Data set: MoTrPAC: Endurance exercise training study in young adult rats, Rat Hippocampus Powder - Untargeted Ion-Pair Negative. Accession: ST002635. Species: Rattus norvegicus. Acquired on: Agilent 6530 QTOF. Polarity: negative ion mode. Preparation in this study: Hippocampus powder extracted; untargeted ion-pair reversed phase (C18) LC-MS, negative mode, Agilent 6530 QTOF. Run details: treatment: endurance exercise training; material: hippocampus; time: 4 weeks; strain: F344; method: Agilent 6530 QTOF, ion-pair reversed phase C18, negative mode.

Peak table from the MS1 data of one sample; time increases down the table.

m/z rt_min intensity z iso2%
1121.108 6.82 2.8e3 - -
860.063 6.82 2.8e3 - -
986.039 6.82 2.4e3 - -
620.032 6.82 2.3e3 - -
982.020 6.82 1.8e3 - -
829.993 6.82 1.3e3 - -
789.038 6.82 1.1e3 - -
995.133 6.84 4.6e3 - -
749.086 6.84 3.6e3 1 -
841.095 6.84 3.6e3 - -
1099.128 6.84 2.8e3 - -
588.088 6.84 2.5e3 - -
1172.160 6.84 2.4e3 - -
1154.187 6.84 1.7e3 - -
580.123 6.84 1.7e3 - -
679.108 6.84 1.7e3 - -
1020.122 6.84 1.7e3 - -
534.010 6.84 1.6e3 - -
1084.169 6.84 1.5e3 - -
1194.142 6.84 1.1e3 - -
1156.179 6.84 1.1e3 - -
1149.181 6.84 1.0e3 - -
998.147 6.85 4.9e3 1 78
1130.203 6.85 3.8e3 - -
986.188 6.85 3.7e3 1 31
895.172 6.85 2.7e3 1 -
843.087 6.85 2.4e3 - -
1181.771 6.85 2.4e3 2 -
1103.248 6.85 1.9e3 2 -
1056.168 6.85 1.9e3 - -
863.075 6.85 1.7e3 - -
741.040 6.85 1.6e3 - -
1132.200 6.85 1.3e3 - -
785.172 6.85 1.2e3 - -
757.099 6.85 1.0e3 - -
1170.782 6.87 4.3e3 2 -
1114.239 6.87 4.0e3 1 39
1123.275 6.87 3.5e3 - -
143.047 6.87 2.9e3 - -
1092.254 6.87 2.5e3 1 37
1123.772 6.87 2.2e3 - -
254.079 6.87 1.9e3 - -
1161.792 6.87 1.8e3 - -
667.082 6.87 1.8e3 - -
1066.223 6.87 1.5e3 - -
738.041 6.87 1.4e3 - -
1178.763 6.87 1.4e3 2 -
1040.202 6.89 4.0e3 1 -
1037.198 6.89 3.4e3 1 33
1073.785 6.89 3.0e3 2 -
1085.276 6.89 2.6e3 2 -
1134.766 6.89 2.1e3 - -
129.021 6.89 2.0e3 - -
128.036 6.89 1.9e3 - -
1189.758 6.89 1.8e3 1 -
1059.177 6.89 1.5e3 - -
667.129 6.89 1.3e3 - -
805.143 6.89 1.2e3 - -
476.076 6.90 4.4e3 - -
653.113 6.90 3.2e3 1 -
288.067 6.90 2.9e3 - -
1055.226 6.90 2.3e3 - -
1170.172 6.90 2.2e3 - -
920.244 6.90 2.1e3 - -
666.077 6.90 1.8e3 - -
1134.247 6.90 1.8e3 - -
177.035 6.90 1.6e3 - -
1096.122 6.90 1.6e3 - -
1131.206 6.90 1.6e3 - -
1054.219 6.90 1.5e3 - -
756.103 6.90 1.3e3 - -
842.097 6.90 1.3e3 - -
767.060 6.90 1.3e3 - -
1144.748 6.90 1.1e3 - -
166.018 6.92 4.8e3 - -
941.130 6.92 4.8e3 1 35
730.113 6.92 3.7e3 1 -
1092.170 6.92 2.4e3 1 46
957.096 6.92 1.9e3 - -
1151.759 6.92 1.6e3 - -
473.989 6.92 1.5e3 - -
520.094 6.92 1.5e3 - -
868.098 6.92 1.5e3 - -
495.086 6.92 1.4e3 - -
1140.768 6.92 1.3e3 - -
228.101 6.92 1.2e3 - -
612.065 6.94 3.6e3 1 -
1070.181 6.94 2.4e3 - -
621.148 6.94 2.2e3 - -
1188.196 6.94 1.8e3 1 -
314.065 6.94 1.7e3 - -
935.114 6.94 1.7e3 - -
160.008 6.94 1.7e3 - -
1132.125 6.94 1.5e3 - -
304.981 6.94 1.3e3 - -
475.987 6.94 1.2e3 - -
585.983 6.94 1.1e3 - -
552.044 6.95 4.1e3 - -
875.090 6.95 2.8e3 - -
680.000 6.95 2.7e3 - -
936.198 6.95 2.2e3 1 -
324.088 6.95 2.0e3 - -
803.055 6.95 1.5e3 - -
740.036 6.95 1.5e3 - -
1009.066 6.95 1.3e3 1 -
897.074 6.97 4.6e3 1 -
110.986 6.97 3.7e3 - -
785.083 6.97 3.5e3 - -
1015.088 6.97 2.9e3 - -
448.113 6.97 2.4e3 - -
753.182 6.97 2.1e3 - -
1075.110 6.97 2.0e3 - -
1031.050 6.97 2.0e3 - -
1196.155 6.97 1.8e3 - -
861.076 6.97 1.7e3 - -
995.050 6.97 1.7e3 - -
1190.147 6.97 1.6e3 - -
427.040 6.97 1.5e3 - -
1061.088 6.97 1.4e3 - -
873.999 6.97 1.4e3 - -
484.910 6.97 1.4e3 - -
553.995 6.97 1.3e3 - -
865.996 6.97 1.2e3 - -
791.988 6.97 1.1e3 - -
1053.123 6.97 1.1e3 - -
1135.113 6.97 1.1e3 - -
915.050 6.97 1.0e3 - -
477.075 6.97 1.0e3 - -
867.094 6.99 4.7e3 - -
456.018 6.99 3.8e3 - -
755.103 6.99 3.8e3 - -
1031.989 6.99 3.7e3 1 -
1098.182 6.99 2.6e3 1 51
746.039 6.99 2.4e3 - -
634.048 6.99 2.4e3 - -
629.115 6.99 2.1e3 - -
791.099 6.99 1.8e3 - -
813.976 6.99 1.7e3 - -
979.087 6.99 1.6e3 - -
1114.150 6.99 1.6e3 - -
937.031 6.99 1.5e3 - -
628.031 6.99 1.5e3 - -
356.954 6.99 1.5e3 - -
222.979 6.99 1.5e3 - -
880.015 6.99 1.5e3 - -
330.061 6.99 1.4e3 - -
1113.062 6.99 1.4e3 - -
416.975 6.99 1.4e3 - -
617.185 6.99 1.4e3 - -
288.120 6.99 1.3e3 - -
1037.069 6.99 1.3e3 - -
762.006 6.99 1.3e3 - -
1165.027 6.99 1.3e3 - -
1143.044 6.99 1.2e3 - -
835.959 6.99 1.2e3 - -
752.091 6.99 1.2e3 - -
686.021 7.00 4.7e3 1 18
568.009 7.00 4.5e3 - -
446.098 7.00 4.1e3 1 -
903.093 7.00 3.8e3 - -
589.992 7.00 2.7e3 - -
865.161 7.00 2.5e3 - -
701.985 7.00 2.5e3 - -
819.996 7.00 2.4e3 - -
1001.069 7.00 2.3e3 1 -
96.970 7.00 2.1e3 - -
244.960 7.00 2.1e3 - -
804.045 7.00 1.8e3 1 -
799.962 7.00 1.7e3 - -
919.057 7.00 1.7e3 - -
883.064 7.00 1.5e3 1 -
498.057 7.00 1.4e3 - -
732.023 7.00 1.3e3 - -
807.063 7.00 1.3e3 - -
1129.027 7.00 1.2e3 - -
719.954 7.00 1.2e3 - -
558.078 7.02 5.0e3 1 -
708.003 7.02 2.5e3 - -
672.003 7.02 2.3e3 1 -
887.142 7.02 1.9e3 - -
490.929 7.02 1.9e3 - -
560.009 7.02 1.8e3 - -
1016.092 7.02 1.4e3 - -
889.074 7.02 1.4e3 - -
953.977 7.02 1.4e3 - -
841.981 7.02 1.4e3 - -
1135.043 7.02 1.2e3 - -
1133.116 7.02 1.1e3 - -
607.966 7.02 1.1e3 - -
798.017 7.02 1.1e3 - -
917.973 7.02 1.1e3 - -
1065.974 7.02 1.0e3 - -
538.026 7.03 2.6e3 - -
596.011 7.03 2.3e3 - -
692.054 7.03 1.7e3 - -
378.936 7.03 1.6e3 - -
805.979 7.03 1.5e3 - -
611.145 7.03 1.5e3 - -
486.048 7.03 1.4e3 - -
723.968 7.03 1.1e3 - -
